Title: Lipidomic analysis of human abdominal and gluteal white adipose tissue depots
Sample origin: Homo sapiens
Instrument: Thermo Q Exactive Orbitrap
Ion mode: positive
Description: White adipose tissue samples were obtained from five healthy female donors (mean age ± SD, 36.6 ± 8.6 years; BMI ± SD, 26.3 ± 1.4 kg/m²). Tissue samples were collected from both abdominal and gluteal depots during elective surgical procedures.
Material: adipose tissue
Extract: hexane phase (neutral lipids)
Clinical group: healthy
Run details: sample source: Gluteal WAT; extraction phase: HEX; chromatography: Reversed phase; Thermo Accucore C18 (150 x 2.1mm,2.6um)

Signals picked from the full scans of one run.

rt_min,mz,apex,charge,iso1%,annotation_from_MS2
14.16,832.241,3.3e6,1,82,
14.21,647.460,1.7e8,1,46,
14.21,680.582,3.6e6,1,44,TG 38:2; C41H74O6 [M+NH4]+
14.70,413.267,4.1e6,1,27,
14.75,772.275,1.1e7,1,75,
14.84,656.583,2.0e6,1,45,TG 36:0; C39H74O6 [M+NH4]+
14.92,593.599,4.9e6,1,43,
14.92,615.581,2.7e6,1,43,
15.19,739.586,3.6e6,1,50,
15.24,734.630,5.6e6,1,51,TG 42:3; C45H80O6 [M+NH4]+
15.24,713.570,4.7e6,1,48,C43H78O6 [M+Na]+
15.28,708.615,7.6e6,1,48,TG 40:2; C43H78O6 [M+NH4]+
15.28,760.646,3.0e6,1,53,TG 44:4; C47H82O6 [M+NH4]+
15.28,765.601,1.9e6,1,52,
15.33,606.619,3.3e6,1,44,C40H80NO2+
15.37,682.599,9.1e6,1,45,TG 38:1; C41H76O6 [M+NH4]+
15.37,687.554,5.4e6,1,45,C41H76O6 [M+Na]+
15.46,786.662,2.0e6,1,53,TG 46:5; C49H84O6 [M+NH4]+
15.82,846.294,6.6e6,1,84,
16.00,838.748,1.6e6,1,58,
16.09,710.630,2.3e7,1,49,TG 40:1; C43H80O6 [M+NH4]+
16.09,715.585,1.2e7,1,47,C43H80O6 [M+Na]+
16.09,731.559,2.3e6,1,45,
16.13,812.677,1.5e6,1,56,TG 48:6; C51H86O6 [M+NH4]+
16.18,684.614,1.1e7,1,46,TG 38:0; C41H78O6 [M+NH4]+
16.18,689.569,4.8e6,1,46,C41H78NaO6+
16.22,862.749,6.2e6,1,60,C53H100NO7+
16.22,867.704,4.9e6,1,57,
16.27,763.664,1.5e7,1,37,
16.27,767.616,1.2e7,1,53,
16.27,914.781,4.3e6,1,65,
16.27,919.736,3.3e6,1,64,
16.27,783.590,2.7e6,1,52,
16.27,743.607,2.1e6,-,-,
16.31,836.734,2.6e6,1,62,
16.31,841.688,2.0e6,1,57,
16.31,906.775,1.7e6,1,64,
16.36,757.575,3.0e6,1,51,
16.40,736.645,3.6e7,1,51,
16.40,741.600,1.6e7,1,48,
16.40,888.765,8.1e6,1,59,C55H102NO7+
16.40,893.720,6.1e6,1,61,C55H98NaO7+
16.40,765.677,1.8e6,1,25,
16.49,788.676,3.4e7,1,54,TG 46:4; C49H86O6 [M+NH4]+
16.49,793.631,1.4e7,1,53,C49H86NaO6+
16.49,809.606,2.9e6,1,59,
16.58,762.661,2.9e7,-,-,TG 44:3; C47H84O6 [M+NH4]+
16.58,838.692,2.3e6,1,55,
16.63,814.692,2.9e7,1,56,TG 48:5; C51H88O6 [M+NH4]+
16.63,819.647,1.2e7,1,57,C51H88NaO6+
16.63,835.622,2.7e6,1,61,
16.63,634.650,2.2e6,1,44,C42H84NO2+
16.67,864.708,2.4e6,1,64,TG 52:8; C55H90O6 [M+NH4]+
16.72,920.312,5.1e6,1,87,
16.72,812.677,3.1e6,1,53,TG 48:6; C51H86O6 [M+NH4]+
16.72,817.632,1.6e6,1,56,C51H86O6 [M+Na]+
16.76,724.645,4.1e6,1,51,TG 41:1; C44H82O6 [M+NH4]+
16.76,729.601,2.1e6,1,46,C44H82NaO6+
16.85,776.676,4.3e6,1,52,TG 45:3; C48H86O6 [M+NH4]+
16.85,781.632,2.0e6,1,55,
16.85,698.630,1.8e6,1,44,C42H84NO6+
16.90,750.661,4.7e6,1,50,TG 43:2; C46H84O6 [M+NH4]+
16.90,871.679,3.9e6,-,-,
16.90,755.617,2.2e6,1,50,C46H84NaO6+
16.95,845.663,6.1e6,1,58,C53H90O6 [M+Na]+
16.99,897.749,6.2e6,1,57,
17.03,699.596,4.4e6,1,46,
17.03,897.694,3.4e6,1,62,
17.03,869.720,3.3e6,1,60,C53H98NaO7+
17.03,721.578,2.5e6,1,46,
17.08,871.735,3.2e6,1,56,
17.12,840.707,1.6e7,1,59,TG 50:6; C53H90O6 [M+NH4]+
17.12,866.777,5.2e6,1,55,
17.12,872.682,2.4e6,-,-,
17.17,921.751,8.8e6,1,60,
17.17,838.748,1.9e6,1,59,
17.21,916.796,1.7e7,1,66,
17.21,785.606,5.7e6,1,54,
17.21,802.692,4.2e6,1,51,TG 47:4; C50H88O6 [M+NH4]+
17.26,769.632,3.1e7,1,51,
17.30,738.661,1.7e8,1,51,TG 42:1; C45H84O6 [M+NH4]+
17.30,890.780,3.6e7,1,63,C55H100O7 [M+NH4]+
17.30,743.616,2.3e7,1,48,
17.30,895.735,1.3e7,1,60,
17.30,759.590,3.7e6,1,49,
17.30,828.707,2.6e6,-,-,TG 49:5; C52H90O6 [M+NH4]+
17.30,493.425,1.6e6,1,37,
17.30,521.457,1.5e6,1,42,
17.35,790.692,2.8e8,1,55,TG 46:3; C49H88O6 [M+NH4]+
17.35,795.647,3.3e7,1,55,C49H88O6 [M+Na]+
17.35,811.622,6.2e6,1,59,
17.35,826.690,2.1e6,1,45,
17.43,764.677,2.2e8,1,53,
17.43,712.646,5.8e7,1,50,TG 40:0; C43H82O6 [M+NH4]+
17.43,893.798,6.4e6,-,-,
17.43,717.601,6.3e6,1,47,C43H82O6 [M+Na]+
17.43,834.717,1.5e6,1,63,
17.48,816.708,2.5e8,1,58,
17.48,821.663,2.8e7,1,55,C51H90O6 [M+Na]+
17.48,800.676,6.1e6,1,57,C50H90NO6+
17.52,864.765,9.9e6,1,58,C53H98O7 [M+NH4]+
17.56,837.638,6.0e6,1,54,
17.56,994.330,3.6e6,1,85,
17.56,854.724,2.8e6,1,57,TG 51:6; C54H92O6 [M+NH4]+
17.56,816.628,1.7e6,1,53,
17.56,968.771,1.6e6,1,66,TG 60:12; C63H98O6 [M+NH4]+
17.61,842.723,2.0e8,1,59,TG 50:5; C53H92O6 [M+NH4]+
17.61,847.678,2.4e7,1,57,C53H92O6 [M+Na]+
17.61,880.716,1.3e7,1,67,
17.61,863.653,4.7e6,1,61,
17.61,816.788,1.7e6,-,-,
17.61,906.810,1.5e6,1,57,
17.65,904.794,1.8e6,1,66,
17.74,868.739,1.6e8,1,61,TG 52:6; C55H94O6 [M+NH4]+
17.78,866.724,2.0e7,1,58,TG 52:7; C55H92O6 [M+NH4]+
17.78,918.754,1.9e7,1,63,TG 56:9; C59H96O6 [M+NH4]+
17.78,923.709,2.0e6,1,65,
17.78,860.733,1.9e6,1,59,
17.78,878.778,1.5e6,1,60,
17.83,892.739,1.9e7,1,70,TG 54:8; C57H94O6 [M+NH4]+
17.83,840.708,1.8e7,1,60,TG 50:6; C53H90O6 [M+NH4]+
17.83,845.664,2.5e6,1,60,
17.87,894.754,1.4e8,1,61,
17.87,778.693,3.7e7,1,52,TG 45:2; C48H88O6 [M+NH4]+
17.92,752.677,3.0e7,1,52,TG 43:1; C46H86O6 [M+NH4]+
17.92,899.709,1.9e7,1,64,
17.92,831.727,1.5e7,-,-,
17.92,757.632,4.5e6,1,56,
17.92,915.683,4.5e6,1,64,
17.92,886.747,2.2e6,1,56,
17.96,804.708,4.2e7,1,55,TG 47:3; C50H90O6 [M+NH4]+
17.96,920.825,9.7e6,1,58,
17.96,809.664,6.5e6,1,53,
17.96,783.648,5.0e6,1,61,C48H88O6 [M+Na]+
17.96,835.679,3.7e6,1,55,C52H92O6 [M+Na]+
17.96,949.725,2.0e6,1,59,
18.00,944.770,1.3e7,1,68,TG 58:10; C61H98O6 [M+NH4]+
18.00,726.661,1.0e7,1,49,TG 41:0; C44H84O6 [M+NH4]+
18.00,923.772,6.1e6,1,59,
18.00,731.617,1.6e6,1,57,
18.05,873.694,2.1e7,1,61,C55H94NaO6+
18.05,889.669,4.9e6,1,54,
18.09,861.695,3.0e6,1,55,
18.14,856.739,2.1e7,1,59,TG 51:5; C54H94O6 [M+NH4]+
18.14,892.796,1.6e7,1,62,C55H106NO7+
18.14,897.764,9.3e6,1,41,
18.14,925.724,3.7e6,-,-,
18.22,830.723,2.8e7,-,-,TG 49:4; C52H92O6 [M+NH4]+
18.22,882.754,1.2e7,1,63,TG 53:6; C56H96O6 [M+NH4]+
18.22,832.732,6.0e6,-,-,
18.22,968.771,1.7e6,1,62,
18.27,823.678,4.7e7,1,55,
18.27,839.652,7.9e6,1,59,
18.27,880.738,3.2e6,1,57,
18.27,891.670,3.1e6,-,-,
18.27,866.777,2.4e6,1,60,
18.27,862.747,2.2e6,1,66,C53H100NO7+
18.31,797.663,3.0e7,1,51,
18.31,813.637,5.0e6,1,51,
18.31,575.504,2.5e6,1,34,
18.31,932.829,1.5e6,1,69,
18.36,792.708,7.4e8,1,55,
18.36,547.472,5.6e6,1,45,C35H63O4+
18.36,493.425,2.8e6,-,-,
18.40,844.739,9.9e8,1,59,TG 50:4; C53H94O6 [M+NH4]+
18.40,849.694,3.1e7,1,58,C53H94NaO6+
18.40,521.457,6.0e6,1,36,
18.40,836.735,2.9e6,1,58,
18.40,906.754,1.9e6,-,-,TG 55:8; C58H96O6 [M+NH4]+
18.44,818.724,1.2e9,1,56,
18.44,766.692,4.5e8,1,51,TG 44:1; C47H88O6 [M+NH4]+
18.44,918.811,2.1e7,1,61,
18.44,771.647,1.5e7,1,51,C47H88O6 [M+Na]+
18.44,519.441,3.5e6,1,29,C33H59O4+
18.44,549.489,3.2e6,1,45,
18.44,917.678,2.0e6,1,68,
18.44,906.806,1.9e6,1,89,
18.44,601.520,1.5e6,1,33,
18.49,573.488,2.8e6,1,44,
18.49,766.750,2.3e6,-,-,
18.49,787.623,2.1e6,1,40,
18.53,970.785,3.2e6,1,72,C63H104NO6+
18.57,495.441,3.2e6,1,33,C31H60O5 [M+H-H2O]+
18.57,870.641,1.9e6,-,-,
18.62,740.677,1.2e8,1,52,
18.62,892.796,1.8e7,1,62,C55H106NO7+
18.62,745.631,4.7e6,1,51,
18.62,870.825,3.7e6,1,72,
18.66,870.755,9.3e8,1,60,TG 52:5; C55H96O6 [M+NH4]+
18.66,876.712,1.8e7,-,-,
18.66,944.769,4.0e6,1,63,C61H102NO6+
18.66,587.554,1.5e6,-,-,
18.71,914.781,2.5e6,1,69,
18.79,896.770,9.0e8,1,62,TG 54:6; C57H98O6 [M+NH4]+
18.79,901.725,3.2e7,1,68,C57H98O6 [M+Na]+
18.79,917.702,5.2e6,1,62,
18.79,866.675,2.9e6,-,-,
18.79,969.718,1.9e6,1,67,
18.84,894.755,9.7e7,1,63,
18.84,946.786,6.2e7,1,64,
18.84,888.765,4.8e6,1,53,C55H98O7 [M+NH4]+
18.84,899.712,3.4e6,1,70,
18.84,756.700,2.4e6,-,-,
18.84,951.738,2.0e6,1,89,
18.92,806.724,1.6e8,1,56,TG 47:2; C50H92O6 [M+NH4]+
18.92,875.709,3.1e7,-,-,C55H96O6 [M+Na]+
18.92,811.680,7.7e6,1,52,C50H92O6 [M+Na]+
18.92,891.686,5.0e6,1,65,
18.92,943.697,2.1e6,-,-,
18.96,920.770,1.1e8,1,66,
18.96,868.739,3.8e7,1,64,TG 52:6; C55H94O6 [M+NH4]+
18.96,972.800,4.2e6,1,68,TG 60:10; C63H102O6 [M+NH4]+
18.96,873.694,1.9e6,1,53,C55H94NaO6+
19.01,925.725,5.4e6,1,67,
19.05,832.740,2.4e8,1,58,TG 49:3; C52H94O6 [M+NH4]+
19.05,780.708,9.7e7,1,53,TG 45:1; C48H90O6 [M+NH4]+
19.05,837.694,1.1e7,1,64,
19.05,908.770,5.7e6,1,65,TG 55:7; C58H98O6 [M+NH4]+
19.05,785.663,5.4e6,1,54,C48H90NaO6+
19.05,853.668,2.1e6,1,47,C52H94KO6+
19.09,900.789,7.4e6,1,20,
19.09,889.727,4.1e6,1,63,
19.09,912.762,2.2e6,1,70,
19.09,904.738,1.8e6,-,-,
19.09,804.779,1.7e6,1,73,
19.14,858.755,1.5e8,1,60,TG 51:4; C54H96O6 [M+NH4]+
19.14,884.770,7.9e7,1,59,
19.14,863.711,8.1e6,1,55,C54H96O6 [M+Na]+
19.18,948.801,6.1e7,1,66,
19.18,754.693,2.5e7,1,54,TG 43:0; C46H88O6 [M+NH4]+
19.18,927.741,1.4e7,1,68,
19.18,934.786,5.1e6,1,68,TG 57:8; C60H100O6 [M+NH4]+
19.18,953.754,2.5e6,1,85,
19.23,922.786,3.3e8,1,67,TG 56:7; C59H100O6 [M+NH4]+
19.23,910.785,7.3e6,-,-,TG 55:6; C58H100O6 [M+NH4]+
19.23,943.716,2.4e6,1,62,
19.27,867.682,7.4e6,1,52,
19.27,919.695,3.5e6,1,72,
19.31,846.755,2.2e9,1,59,TG 50:3; C53H96O6 [M+NH4]+
19.31,851.709,5.5e7,1,61,C53H96O6 [M+Na]+
19.31,547.473,9.0e6,1,37,C35H63O4+
19.31,829.727,2.5e6,-,-,
19.36,575.504,9.9e6,1,40,
19.36,846.823,7.1e6,-,-,
19.36,846.888,2.4e6,-,-,
19.40,825.694,2.3e7,1,55,C51H94O6 [M+Na]+
19.40,841.666,2.5e6,1,41,
19.40,603.535,2.4e6,-,-,C39H72O5 [M+H-H2O]+
19.40,820.866,1.8e6,-,-,
19.44,872.770,2.0e9,1,61,
19.44,820.740,1.3e9,1,57,TG 48:2; C51H94O6 [M+NH4]+
19.44,873.702,5.6e6,-,-,
19.49,521.457,6.4e6,1,31,C33H62O5 [M+H-H2O]+
19.49,820.676,5.9e6,1,71,
19.49,601.518,4.2e6,1,43,C39H70O5 [M+H-H2O]+
19.53,549.488,7.5e6,1,42,
19.57,794.724,4.9e8,1,54,
19.57,573.488,3.4e6,1,41,
19.57,898.904,2.5e6,-,-,
19.57,577.520,2.1e6,-,-,
19.62,898.785,1.1e9,1,63,TG 54:5; C57H100O6 [M+NH4]+
19.62,799.678,7.5e6,1,65,
19.62,794.801,3.5e6,-,-,
19.62,882.758,2.6e6,-,-,
19.66,898.712,5.7e6,-,-,
19.66,898.666,2.4e6,-,-,
19.66,903.798,1.6e6,-,-,
19.71,911.787,4.4e6,-,-,
19.71,599.504,2.6e6,-,-,
19.71,881.761,2.3e6,-,-,
19.71,872.910,2.2e6,-,-,
19.71,920.829,1.6e6,-,-,
19.75,768.708,1.4e8,1,55,
19.75,948.801,4.7e7,1,67,
19.75,903.741,1.6e7,1,60,C57H100O6 [M+Na]+
19.75,523.473,4.8e6,1,41,
19.79,885.774,6.7e6,-,-,
19.79,773.667,3.0e6,1,65,
19.79,974.824,2.3e6,-,-,TG 60:9; C63H104O6 [M+NH4]+
19.79,495.441,1.8e6,-,-,C31H60O5 [M+H-H2O]+
19.84,872.700,8.5e6,-,-,
19.84,855.742,3.3e6,1,81,
19.84,874.687,2.2e6,-,-,
19.88,877.725,3.5e7,1,59,
19.88,893.701,4.3e6,1,58,
19.88,945.708,1.9e6,-,-,
19.92,922.786,2.3e8,1,67,
19.92,927.741,6.7e6,1,56,
19.92,806.722,2.8e6,1,46,TG 47:2; C50H92O6 [M+NH4]+
20.01,834.756,5.5e8,1,58,TG 49:2; C52H96O6 [M+NH4]+
20.01,886.786,2.6e8,1,62,TG 53:4; C56H100O6 [M+NH4]+
20.01,782.724,2.2e7,1,50,TG 45:0; C48H92O6 [M+NH4]+
20.01,839.710,1.7e7,1,53,
20.01,891.740,7.7e6,1,63,
20.01,835.677,2.1e6,-,-,
20.01,535.473,2.0e6,1,30,
20.01,835.693,1.5e6,-,-,
20.05,780.707,2.0e6,-,-,TG 45:1; C48H90O6 [M+NH4]+
20.05,855.685,2.0e6,1,69,C52H96KO6+
20.10,860.771,6.4e8,1,60,TG 51:3; C54H98O6 [M+NH4]+
20.10,896.770,4.7e7,1,64,TG 54:6; C57H98O6 [M+NH4]+
20.10,881.700,2.3e6,1,62,
20.10,563.504,1.7e6,1,45,
20.10,901.725,1.6e6,1,57,
20.14,808.740,2.9e8,1,55,
20.14,950.817,1.1e8,1,67,TG 58:7; C61H104O6 [M+NH4]+
20.14,865.726,2.1e7,1,58,
20.14,813.695,9.9e6,1,54,
20.14,936.801,6.5e6,1,64,TG 57:7; C60H102O6 [M+NH4]+
20.14,976.831,5.3e6,1,70,TG 60:8; C63H106O6 [M+NH4]+
20.14,860.858,3.8e6,1,66,
20.14,955.773,3.0e6,1,79,
20.14,861.844,1.8e6,-,-,
20.14,391.285,1.7e6,1,36,
20.14,860.883,1.5e6,-,-,
20.18,924.801,6.0e8,1,65,TG 56:6; C59H102O6 [M+NH4]+
20.18,912.801,2.4e7,1,66,TG 55:5; C58H102O6 [M+NH4]+
20.18,929.756,2.1e7,1,62,
20.18,945.732,2.7e6,1,67,
20.27,782.724,2.6e7,1,58,TG 45:0; C48H92O6 [M+NH4]+
20.32,879.741,4.0e7,1,64,
20.32,895.715,3.9e6,1,74,
20.36,874.787,3.0e9,1,61,
20.36,575.504,1.6e7,1,47,C37H67O4+
20.36,875.701,1.1e7,1,33,
20.40,874.717,1.3e7,1,69,
20.40,603.536,6.8e6,1,46,
20.44,900.921,4.2e6,-,-,
20.44,883.773,2.4e6,1,62,
20.49,900.801,1.9e9,1,63,
20.49,905.756,1.3e7,1,63,
20.49,921.727,1.8e6,-,-,
20.53,848.771,1.8e9,1,58,TG 50:2; C53H98O6 [M+NH4]+
20.53,549.488,1.1e7,1,33,C35H66O5 [M+H-H2O]+
20.53,831.741,2.1e6,-,-,C53H99O6+
20.66,874.857,1.2e7,1,57,
20.66,601.520,6.4e6,1,40,C39H70O5 [M+H-H2O]+
20.66,876.881,3.1e6,-,-,
20.66,857.762,3.0e6,-,-,
20.71,874.698,1.6e7,-,-,
20.71,822.837,5.9e6,1,51,
20.71,822.820,3.4e6,1,73,
20.71,874.926,3.2e6,-,-,
20.71,879.801,2.6e6,-,-,
20.75,822.756,9.7e8,1,56,TG 48:1; C51H96O6 [M+NH4]+
20.75,879.740,2.4e7,1,55,
20.75,874.717,2.0e7,1,67,
20.75,827.710,1.1e7,1,54,C51H96O6 [M+Na]+
20.75,577.520,6.7e6,1,56,
20.75,874.647,4.2e6,-,-,
20.84,856.775,2.5e6,-,-,
20.88,853.726,1.7e7,1,61,C53H98O6 [M+Na]+
20.88,551.504,4.5e6,1,45,
20.88,938.816,2.2e6,1,79,TG 57:6; C60H104O6 [M+NH4]+
20.88,869.701,1.8e6,1,68,
20.92,888.801,4.3e8,1,62,TG 53:3; C56H102O6 [M+NH4]+
20.92,796.740,3.6e8,1,55,TG 46:0; C49H94O6 [M+NH4]+
20.92,952.832,6.6e7,1,64,TG 58:6; C61H106O6 [M+NH4]+
20.92,523.473,8.3e6,1,31,C33H64O5 [M+H-H2O]+
20.92,912.801,4.4e6,1,60,TG 55:5; C58H102O6 [M+NH4]+
20.97,886.785,1.0e7,1,61,TG 53:4; C56H100O6 [M+NH4]+
20.97,834.754,9.3e6,1,60,TG 49:2; C52H96O6 [M+NH4]+
20.97,801.695,7.8e6,1,60,C49H94NaO6+
20.97,906.757,6.1e6,-,-,
20.97,979.852,4.3e6,-,-,
21.01,950.817,1.9e7,1,63,
21.05,926.817,2.5e8,1,63,TG 56:5; C59H104O6 [M+NH4]+
21.05,914.817,5.7e7,1,69,TG 55:4; C58H104O6 [M+NH4]+
21.05,930.834,2.7e6,-,-,
21.10,862.787,1.2e9,1,60,TG 51:2; C54H100O6 [M+NH4]+
21.10,867.741,3.1e7,1,61,
21.10,931.772,6.5e6,1,74,C59H104O6 [M+Na]+
21.10,978.848,6.2e6,-,-,TG 60:7; C63H108O6 [M+NH4]+
21.10,563.504,5.1e6,1,42,C36H68O5 [M+H-H2O]+
21.10,832.777,4.2e6,1,68,C53H98O5 [M+NH4]+
21.10,883.715,3.4e6,1,58,C54H100KO6+
21.10,980.855,2.0e6,1,27,
21.10,589.519,1.9e6,1,49,C38H69O4+
21.10,864.706,1.6e6,-,-,
21.10,882.792,1.5e6,-,-,
21.14,810.756,6.2e7,1,54,
21.14,860.771,1.4e7,1,69,TG 51:3; C54H98O6 [M+NH4]+
21.14,806.761,4.4e6,1,55,C51H96O5 [M+NH4]+
21.14,780.745,4.3e6,1,52,C49H94O5 [M+NH4]+
21.14,935.728,2.4e6,1,59,
21.14,815.711,1.9e6,1,62,
21.14,934.821,1.7e6,1,61,
21.14,361.222,1.6e6,-,-,Tributyl citrate; C18H32O7 [M+H]+
21.18,924.801,1.3e7,1,61,TG 56:6; C59H102O6 [M+NH4]+
21.18,893.757,1.0e7,1,64,C56H102NaO6+
21.18,808.738,3.9e6,1,66,
21.18,919.772,1.6e6,1,75,
21.23,836.771,6.6e8,1,58,TG 49:1; C52H98O6 [M+NH4]+
21.23,841.727,2.1e7,1,60,
21.23,940.833,9.1e6,1,71,TG 57:5; C60H106O6 [M+NH4]+
21.23,537.488,3.0e6,1,37,C34H65O4+
21.23,858.793,2.6e6,1,56,
21.23,857.702,2.2e6,-,-,
21.23,391.285,1.7e6,1,35,
21.31,907.772,4.4e7,1,61,C57H104NaO6+
